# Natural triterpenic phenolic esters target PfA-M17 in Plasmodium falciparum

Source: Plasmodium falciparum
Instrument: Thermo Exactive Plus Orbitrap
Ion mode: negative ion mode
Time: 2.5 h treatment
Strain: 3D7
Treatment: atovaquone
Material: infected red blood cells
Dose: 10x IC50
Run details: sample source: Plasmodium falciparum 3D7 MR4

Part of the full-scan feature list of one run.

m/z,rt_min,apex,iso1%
194.095,9.06,2.5e6,10
116.972,9.06,1.8e6,-
185.043,9.09,1.8e6,-
223.020,9.11,2.6e6,7
116.972,9.11,1.8e6,-
171.027,9.11,9.4e5,-
169.048,9.12,9.3e5,-
159.066,9.12,6.5e5,-
267.065,9.12,5.9e5,-
185.043,9.13,1.9e6,7
158.118,9.13,1.6e6,-
178.973,9.13,1.5e6,2
96.970,9.14,4.9e6,-
217.003,9.14,2.6e6,-
219.087,9.14,1.5e6,10
116.928,9.14,1.1e6,-
103.040,9.15,5.0e6,4
344.102,9.16,1.3e6,12
87.009,9.16,7.5e5,-
308.125,9.17,2.8e6,16
103.040,9.19,4.0e6,-
143.991,9.19,2.1e6,-
97.965,9.19,1.4e6,-
130.051,9.19,1.2e6,-
119.947,9.20,1.2e6,-
97.965,9.23,1.8e6,-
143.991,9.24,2.7e6,-
158.025,9.24,1.8e6,-
99.962,9.24,6.5e5,-
143.991,9.27,2.5e6,-
96.970,9.27,1.4e6,-
159.965,9.27,7.0e5,-
161.913,9.27,6.8e5,-
254.136,9.27,5.9e5,8
130.051,9.29,2.7e6,6
96.970,9.34,3.9e6,-
185.043,9.34,1.3e6,-
188.017,9.34,1.1e6,-
103.040,9.36,4.7e6,-
158.025,9.38,3.1e6,10
111.020,9.38,1.9e6,-
87.009,9.38,1.8e6,-
146.965,9.38,9.2e5,-
313.081,9.38,8.3e5,9
158.118,9.39,2.1e6,-
195.043,9.40,9.2e5,8
211.074,9.41,1.2e6,-
339.039,9.42,1.9e6,-
96.970,9.43,4.8e6,-
89.024,9.44,2.3e6,-
171.027,9.46,8.1e5,-
218.139,9.47,4.5e6,11
270.171,9.47,9.8e5,-
121.031,9.47,8.3e5,-
300.135,9.48,8.1e5,17
96.970,9.49,5.3e6,-
169.048,9.49,1.5e6,-
100.040,9.49,1.2e6,-
160.999,9.49,9.5e5,5
181.009,9.49,7.2e5,-
217.003,9.50,3.7e6,-
223.020,9.50,3.2e6,7
185.043,9.50,2.9e6,7
158.119,9.50,2.5e6,9
178.973,9.50,2.0e6,-
214.181,9.50,1.7e6,-
116.972,9.50,1.4e6,-
127.001,9.50,1.4e6,-
156.991,9.50,1.4e6,5
116.929,9.50,1.3e6,-
174.956,9.50,8.5e5,-
154.928,9.50,8.0e5,-
130.944,9.50,7.8e5,-
155.002,9.50,7.8e5,-
99.006,9.50,7.3e5,-
155.032,9.50,6.1e5,5
118.969,9.50,5.4e5,-
194.095,9.51,1.9e6,9
223.020,9.55,3.1e6,-
249.055,9.59,4.6e6,-
214.181,9.59,2.7e6,-
213.017,9.60,1.5e6,-
305.023,9.61,5.6e5,-
217.003,9.64,4.4e6,-
213.017,9.64,2.1e6,6
201.025,9.64,1.6e6,-
226.145,9.64,1.4e6,-
299.006,9.65,8.4e5,-
267.066,9.66,1.1e6,8
169.012,9.69,2.8e6,-
197.007,9.71,1.3e6,-
230.176,9.72,6.9e5,-
169.012,9.73,3.9e6,6
206.968,9.73,6.2e5,-
251.015,9.73,6.1e5,8
144.967,9.73,5.9e5,-
200.166,9.76,3.5e6,13
197.007,9.76,1.7e6,6
213.038,9.76,9.5e5,8
483.185,9.76,6.8e5,20
218.139,9.88,2.5e6,-
540.053,9.94,1.8e6,17
601.078,9.94,5.6e5,38
993.656,9.95,2.0e6,79
200.165,10.00,1.7e6,-
217.003,10.03,2.9e6,-
200.166,10.03,1.6e6,-
226.145,10.03,1.3e6,-
270.171,10.04,1.0e6,-
141.092,10.05,1.2e6,-
289.213,10.05,8.2e5,14
243.027,10.06,1.8e6,6
294.255,10.06,9.8e5,21
115.040,10.06,9.3e5,6
229.012,10.06,9.1e5,7
136.077,10.06,8.3e5,7
290.197,10.06,5.9e5,15
158.025,10.07,2.6e6,10
339.040,10.07,1.7e6,8
248.033,10.07,1.7e6,7
155.033,10.07,8.9e5,-
237.091,10.07,6.1e5,9
212.129,10.07,5.7e5,11
201.025,10.08,2.8e6,-
259.022,10.08,2.5e6,-
483.185,10.08,1.0e6,19
231.019,10.09,5.9e5,8
218.139,10.11,2.0e6,-
259.022,10.13,3.4e6,7
201.026,10.14,3.3e6,7
245.034,10.14,5.9e5,10
299.006,10.15,2.0e6,10
372.170,10.15,7.6e5,16
202.987,10.15,6.7e5,6
218.140,10.16,2.1e6,-
296.184,10.16,1.5e6,-
169.048,10.16,8.5e5,6
283.029,10.16,8.1e5,6
156.991,10.16,6.1e5,-
223.020,10.17,1.8e6,7
234.976,10.17,1.4e6,7
116.929,10.19,1.2e6,-
262.041,10.20,2.1e6,29
259.130,10.20,1.2e6,11
320.092,10.20,1.0e6,12
343.041,10.22,1.6e6,9
523.084,10.23,7.8e5,13
259.023,10.27,2.3e6,-
236.971,10.27,5.9e5,-
173.002,10.28,8.3e5,6
369.022,10.28,5.9e5,11
218.140,10.29,2.4e6,-
483.185,10.32,4.9e6,20
259.022,10.40,3.3e6,-
248.033,10.40,3.2e6,9
218.139,10.40,2.6e6,-
201.026,10.40,2.2e6,-
130.944,10.40,7.6e5,-
194.095,10.40,5.2e5,-
199.001,10.44,1.2e6,4
218.139,10.48,2.4e6,-
185.043,10.48,1.1e6,-
276.199,10.52,2.5e6,14
275.202,10.52,5.8e5,-
223.020,10.58,1.5e6,-
218.139,10.59,2.4e6,-
145.051,10.60,1.2e6,9
160.935,10.63,5.4e5,-
205.029,10.67,8.1e5,6
226.145,10.69,2.0e6,-
200.166,10.74,1.6e6,-
117.019,10.79,1.7e6,-
199.022,10.84,2.6e6,-
245.114,10.86,1.3e6,10
118.022,10.87,4.8e6,1
257.028,10.87,3.7e6,9
199.022,10.87,3.6e6,6
372.141,10.91,3.4e6,17
423.152,10.92,7.8e5,20
218.140,10.93,2.0e6,-
485.135,10.95,5.5e5,19
332.146,10.96,9.0e5,15
217.003,10.97,3.3e6,-
200.166,10.97,1.5e6,-
185.043,10.97,8.7e5,7
234.976,10.97,6.3e5,-
233.103,11.01,1.3e6,-
223.020,11.05,1.1e6,-
117.056,11.05,6.1e5,6
219.087,11.06,7.0e5,-
219.087,11.14,7.5e5,-
200.166,11.18,1.8e6,-
233.103,11.19,3.2e6,-
169.048,11.19,2.0e6,-
169.048,11.28,2.9e6,-
200.166,11.29,2.1e6,-
195.033,11.29,1.8e6,-
195.033,11.33,3.9e6,7
129.056,11.33,1.5e6,6
122.025,11.37,3.2e6,7
373.307,11.43,6.4e5,-
276.199,11.44,4.4e6,13
275.202,11.44,1.0e6,-
131.035,11.44,1.0e6,-
390.286,11.44,6.8e5,23
116.929,11.44,5.3e5,-
218.103,11.45,1.8e6,10
159.066,11.45,1.5e6,9
429.370,11.45,6.7e5,26
274.202,11.45,5.7e5,-
209.059,11.46,1.8e6,-
218.139,11.48,2.4e6,-
275.089,11.48,1.3e6,12
296.184,11.49,1.5e6,16
388.271,11.49,1.4e6,22
346.125,11.60,2.4e6,14
261.073,11.61,4.2e6,11
243.062,11.63,5.8e5,-
172.098,11.64,9.4e5,-
209.059,11.65,3.0e6,-
197.079,11.66,4.9e6,-
234.106,11.66,2.0e6,5
245.034,11.66,1.2e6,-
262.166,11.66,1.1e6,-
262.130,11.66,1.1e6,-
235.118,11.66,1.1e6,13
251.051,11.66,8.9e5,9
279.082,11.66,7.8e5,12
149.062,11.66,7.4e5,5
290.161,11.66,6.9e5,-
232.119,11.67,2.0e6,11
219.087,11.67,1.6e6,11
211.056,11.67,1.0e6,-
344.281,11.67,6.0e5,-
289.213,11.67,5.1e5,-
245.139,11.68,6.7e5,16
247.119,11.68,5.7e5,14
490.179,11.69,9.2e5,17
260.150,11.70,1.7e6,13
263.150,11.70,1.4e6,-
230.176,11.70,1.1e6,-
158.118,11.70,9.9e5,-
242.176,11.70,8.7e5,-
273.066,11.70,6.4e5,11
277.129,11.70,6.4e5,15
246.171,11.71,2.4e6,-
141.092,11.71,8.4e5,-
218.139,11.72,3.6e6,-
132.030,11.72,2.8e6,-
216.160,11.72,5.7e5,-
229.046,11.73,9.7e5,7
133.033,11.74,1.0e6,-
304.078,11.75,1.1e6,12
285.070,11.75,7.9e5,11
257.039,11.76,1.8e6,-
115.004,11.76,1.5e6,-
373.061,11.77,2.9e6,-
157.025,11.77,1.1e6,-
423.101,11.77,5.7e5,12
158.009,11.78,3.4e6,-
274.961,11.78,2.4e6,6
351.066,11.78,5.2e5,14
175.099,11.79,1.5e6,-
132.027,11.79,9.3e5,-
133.033,11.80,5.3e6,18
176.033,11.80,2.5e6,7
275.088,11.81,2.4e6,10
115.004,11.81,2.3e6,-
352.077,11.81,1.9e6,-
157.025,11.82,1.5e6,7
127.479,11.82,1.1e6,-
158.009,11.83,4.4e6,6
274.961,11.83,2.3e6,-
114.020,11.83,9.7e5,-
318.094,11.83,6.1e5,16
169.048,11.84,1.3e6,-
133.014,11.84,7.2e5,-
175.040,11.85,3.1e6,-
174.706,11.86,5.3e5,-
175.040,11.87,2.1e6,-
175.100,11.87,9.6e5,-
175.043,11.87,5.7e5,-
218.140,11.88,3.9e6,-
664.280,11.88,5.1e5,33
177.076,11.89,4.9e6,-
488.236,11.89,2.3e6,24
209.058,11.89,1.4e6,-
549.105,11.89,6.8e5,-
257.039,11.90,1.8e6,9
285.070,11.92,8.3e5,12
363.035,11.92,8.1e5,12
147.030,11.93,6.9e5,-
131.035,11.94,9.0e5,-
219.087,11.97,1.4e6,-
304.078,11.97,6.8e5,13
243.062,11.97,5.8e5,-
261.073,11.98,2.9e6,10
133.014,11.99,5.1e6,-
141.017,11.99,4.2e6,-
176.039,11.99,2.2e6,-
361.100,11.99,6.3e5,14
242.176,11.99,5.4e5,15
209.058,11.99,3.2e6,9
232.119,11.99,2.4e6,11
200.165,11.99,1.9e6,-
263.150,11.99,1.8e6,14
216.160,11.99,1.7e6,12
158.118,11.99,1.6e6,8
230.176,11.99,1.6e6,13
262.129,11.99,1.2e6,13
276.199,11.99,1.2e6,14
129.056,11.99,1.1e6,7
388.270,11.99,9.4e5,21
245.139,11.99,9.4e5,15
290.161,11.99,8.6e5,-
228.197,11.99,8.2e5,15
373.307,11.99,7.9e5,21
277.129,11.99,7.8e5,12
262.166,11.99,7.6e5,-
247.118,11.99,6.2e5,13
251.051,11.99,5.8e5,11
279.082,11.99,5.6e5,11
159.066,11.99,5.4e5,-
130.944,11.99,5.4e5,-
273.066,11.99,5.4e5,10
274.202,11.99,5.2e5,-
197.079,12.00,5.0e6,9
260.150,12.00,2.2e6,13
172.098,12.00,1.2e6,-
149.062,12.00,9.9e5,-
245.034,12.00,8.8e5,10
358.126,12.00,7.3e5,15
359.157,12.01,7.1e5,16
141.017,12.02,4.0e6,-
226.145,12.02,1.3e6,-
389.168,12.03,8.8e5,17
115.004,12.05,3.2e6,-
229.046,12.08,1.1e6,11
243.048,12.08,1.0e6,-
472.168,12.09,5.8e5,21
175.036,12.10,5.1e6,-
159.010,12.11,5.6e5,-
121.029,12.11,5.4e5,-
274.025,12.12,1.0e6,9
275.022,12.13,4.3e6,9
215.017,12.13,2.0e6,7
267.036,12.13,1.6e6,9
289.018,12.14,2.3e6,9
662.289,12.14,6.1e5,39
243.048,12.16,1.4e6,-
121.030,12.16,8.0e5,7
147.030,12.17,3.9e6,-
474.236,12.18,1.7e6,23
246.171,12.19,3.9e6,-
197.079,12.21,3.7e6,-
141.017,12.21,3.4e6,-
191.092,12.21,3.3e6,-
332.146,12.22,4.2e6,13
129.019,12.22,2.5e6,5
141.017,12.24,3.8e6,-
152.072,12.25,9.8e5,9
141.017,12.28,4.5e6,-
356.103,12.28,1.5e6,13
200.165,12.29,1.8e6,-
262.166,12.30,7.9e5,-
174.113,12.30,5.7e5,-
145.051,12.30,5.4e5,-
149.062,12.31,9.9e5,-
141.092,12.31,9.6e5,-
209.058,12.31,9.0e5,8
279.082,12.31,7.6e5,-
240.160,12.31,5.8e5,-
234.134,12.31,5.8e5,-
247.118,12.31,5.3e5,16
263.150,12.32,2.0e6,12
216.160,12.32,1.6e6,14
230.176,12.32,1.4e6,14
172.098,12.32,1.1e6,-
245.034,12.32,8.7e5,-
273.066,12.32,6.0e5,-
235.118,12.33,1.4e6,12
444.210,12.34,7.0e5,20
194.095,12.35,5.7e5,-
373.307,12.36,1.1e6,23
276.198,12.37,1.6e6,-
289.213,12.37,1.2e6,13
245.139,12.37,1.1e6,-
317.244,12.37,5.8e5,-
158.118,12.38,1.8e6,9
217.108,12.38,1.8e6,-
229.192,12.38,8.9e5,13
251.051,12.38,8.0e5,10
296.184,12.38,7.5e5,16
390.286,12.38,6.1e5,-
191.088,12.39,6.1e5,-
185.043,12.39,5.5e5,-
138.056,12.40,2.3e6,-
245.114,12.40,1.2e6,12
130.944,12.40,5.6e5,-
210.150,12.40,5.1e5,-
